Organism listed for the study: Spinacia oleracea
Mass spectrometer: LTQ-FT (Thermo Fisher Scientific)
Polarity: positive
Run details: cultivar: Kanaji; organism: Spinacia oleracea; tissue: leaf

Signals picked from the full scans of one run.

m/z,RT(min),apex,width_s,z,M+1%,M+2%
451.164,18.87,1.6e4,8,-,-,-
309.998,18.87,8.1e3,25,-,-,-
812.420,18.87,6.8e3,35,-,-,-
551.855,18.90,7.4e3,20,-,-,-
614.857,19.00,1.6e4,9,2,58,-
1067.473,19.03,1.0e4,9,-,-,-
381.036,19.03,7.5e3,40,-,-,-
698.043,19.06,1.9e4,9,-,-,-
598.466,19.06,1.5e4,9,-,-,-
698.377,19.06,1.2e4,11,-,-,-
1141.329,19.06,1.2e4,9,-,-,-
1049.388,19.06,1.1e4,7,-,-,-
598.324,19.06,1.0e4,12,-,-,-
1105.638,19.06,9.9e3,18,-,-,-
1067.804,19.06,8.8e3,7,-,-,-
425.262,19.06,8.7e3,11,-,-,-
539.604,19.06,8.5e3,12,-,-,-
266.233,19.06,7.4e3,14,-,-,-
521.525,19.09,2.1e4,7,-,-,-
347.919,19.09,1.7e4,5,-,-,-
697.877,19.09,1.6e4,12,3,97,-
502.568,19.09,1.5e4,22,-,-,-
743.118,19.09,1.4e4,7,-,-,-
1048.725,19.09,1.4e4,7,-,-,-
1049.054,19.09,1.3e4,7,-,-,-
782.795,19.09,1.2e4,7,-,-,-
783.043,19.09,1.1e4,7,-,-,-
215.843,19.09,1.0e4,11,-,-,-
269.799,19.09,9.7e3,9,-,-,-
521.708,19.09,9.5e3,5,-,-,-
1149.095,19.09,9.1e3,7,-,-,-
539.594,19.09,9.1e3,16,-,-,-
697.709,19.09,8.1e3,9,-,-,-
345.514,19.09,7.4e3,34,-,-,-
350.117,19.12,2.2e4,22,-,-,-
594.496,19.12,1.9e4,7,-,-,-
614.254,19.12,1.8e4,26,-,-,-
813.305,19.12,1.8e4,7,-,-,-
394.877,19.12,1.6e4,12,-,-,-
425.251,19.12,1.4e4,16,-,-,-
